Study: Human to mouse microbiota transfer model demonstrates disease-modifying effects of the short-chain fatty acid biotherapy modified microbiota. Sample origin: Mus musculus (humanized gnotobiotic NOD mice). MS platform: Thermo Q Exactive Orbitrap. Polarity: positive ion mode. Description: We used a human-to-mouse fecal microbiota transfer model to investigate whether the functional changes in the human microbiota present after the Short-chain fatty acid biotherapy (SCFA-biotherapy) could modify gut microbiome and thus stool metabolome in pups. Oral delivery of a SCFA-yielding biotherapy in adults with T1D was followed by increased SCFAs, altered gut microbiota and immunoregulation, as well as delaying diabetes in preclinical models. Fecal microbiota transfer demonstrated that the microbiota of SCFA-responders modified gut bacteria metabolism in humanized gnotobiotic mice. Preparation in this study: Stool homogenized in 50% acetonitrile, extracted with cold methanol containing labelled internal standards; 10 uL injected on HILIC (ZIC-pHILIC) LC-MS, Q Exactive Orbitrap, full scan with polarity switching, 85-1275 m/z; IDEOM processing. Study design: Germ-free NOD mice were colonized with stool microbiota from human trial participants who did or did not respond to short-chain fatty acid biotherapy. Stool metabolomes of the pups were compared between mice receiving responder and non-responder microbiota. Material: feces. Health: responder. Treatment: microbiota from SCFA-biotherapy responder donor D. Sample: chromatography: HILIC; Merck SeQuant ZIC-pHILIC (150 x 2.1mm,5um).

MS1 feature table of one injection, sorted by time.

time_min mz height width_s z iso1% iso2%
21.32 161.129 1.2e6 14 - - -
21.34 146.166 4.4e6 89 - - -
21.36 442.200 1.4e6 11 - - -
21.37 437.225 1.8e6 14 - - -
21.37 164.067 1.4e6 156 - - -
21.39 331.150 2.6e6 18 1 20 -
21.39 191.140 1.8e6 12 - - -
21.39 214.155 1.5e6 18 - - -
21.40 237.124 1.3e6 32 - - -
21.40 126.103 1.2e6 26 - - -
21.42 327.203 3.1e6 19 1 24 -
21.42 437.140 2.3e6 18 1 26 -
21.42 229.155 1.6e6 15 - - -
21.42 248.140 1.2e6 21 - - -
21.42 359.162 1.1e6 16 - - -
21.43 133.097 6.0e6 13 1 6 -
21.43 116.071 3.9e6 15 - - -
21.43 195.114 3.6e6 30 1 16 -
21.43 228.146 1.6e6 14 - - -
21.45 236.176 3.4e6 26 - - -
21.45 115.087 1.1e6 11 - - -
21.47 257.161 1.2e6 18 - - -
21.48 259.141 2.5e6 17 - - -
21.48 132.102 1.5e6 26 - - -
21.48 302.144 1.4e6 20 - - -
21.50 97.991 4.3e6 12 - - -
21.51 124.076 2.1e6 17 - - -
21.53 389.193 2.6e6 17 - - -
21.53 229.166 2.1e6 17 - - -
21.53 242.162 1.4e6 15 - - -
21.53 177.124 1.4e6 15 - - -
21.54 360.165 4.6e6 30 1 22 -
21.54 197.129 4.5e6 29 1 11 -
21.54 276.156 2.1e6 53 - - -
21.54 194.139 1.6e6 16 - - -
21.54 375.176 1.6e6 38 - - -
21.54 125.038 1.2e6 267 - - -
21.56 238.136 2.2e6 13 2 28 -
21.56 141.114 1.5e6 93 - - -
21.56 405.187 1.4e6 28 1 22 -
21.58 97.991 4.5e6 26 - - -
21.58 406.133 1.5e6 14 - - -
21.59 329.152 3.0e6 15 1 32 -
21.59 311.141 1.3e6 13 1 27 -
21.61 164.129 5.8e6 21 1 12 -
21.61 407.129 5.8e6 16 1 21 7
21.62 399.188 4.1e6 17 - - -
21.62 122.081 2.2e6 27 - - -
21.62 279.145 1.5e6 21 1 24 23
21.64 454.204 1.8e6 41 - - -
21.65 167.118 3.9e6 20 1 10 -
21.65 343.198 3.1e6 17 1 22 -
21.65 393.188 1.5e6 19 - - -
21.67 252.135 3.5e6 14 1 15 5
21.69 130.087 3.0e6 14 - - -
21.69 423.198 1.7e6 13 1 26 -
21.69 126.055 1.3e6 45 - - -
21.70 481.204 1.4e6 14 1 26 -
21.70 273.157 1.4e6 15 - - -
21.70 448.209 1.2e6 40 - - -
21.72 254.150 2.1e6 16 - - -
21.72 211.145 1.9e6 21 - - -
21.72 144.102 1.4e6 14 - - -
21.73 354.182 3.1e6 59 - - -
21.73 274.140 2.7e6 35 - - -
21.73 260.133 1.6e6 21 - - -
21.75 256.129 1.5e6 15 - - -
21.76 117.102 1.8e6 21 - - -
21.76 181.091 1.2e6 32 - - -
21.80 152.092 3.4e6 28 1 7 -
21.81 285.145 4.6e6 67 - - -
21.81 376.172 4.1e6 17 1 20 -
21.83 139.018 3.4e6 520 1 7 -
21.86 453.135 1.2e6 23 1 22 -
21.92 135.092 3.1e6 46 - - -
21.94 219.134 3.8e6 28 1 14 -
21.94 139.087 1.4e6 30 - - -
21.94 214.108 1.3e6 19 - - -
22.02 234.134 3.5e6 37 - - -
22.04 97.991 4.1e6 10 1 4 -
22.04 189.135 3.2e6 20 1 8 -
22.04 345.147 2.2e6 18 1 18 14
22.08 422.128 1.7e6 20 - - -
22.08 271.129 1.5e6 37 - - -
22.08 215.151 1.4e6 19 - - -
22.10 439.193 2.5e6 12 1 23 -
22.10 303.082 1.8e6 19 - - -
22.10 379.171 1.6e6 20 1 21 -
22.10 229.129 1.3e6 25 - - -
22.15 275.172 3.3e6 15 1 13 -
22.16 337.172 5.3e6 14 - - -
22.18 129.103 3.9e6 31 1 8 -
22.18 226.087 1.3e6 15 - - -
22.19 358.201 2.9e6 15 1 11 -
22.21 169.096 3.9e6 27 1 9 -
22.21 155.127 2.0e6 14 - - -
22.22 191.103 2.8e6 15 1 8 -
22.22 254.162 1.5e6 60 - - -
22.22 147.101 1.2e6 13 - - -
22.24 304.150 1.2e6 62 - - -
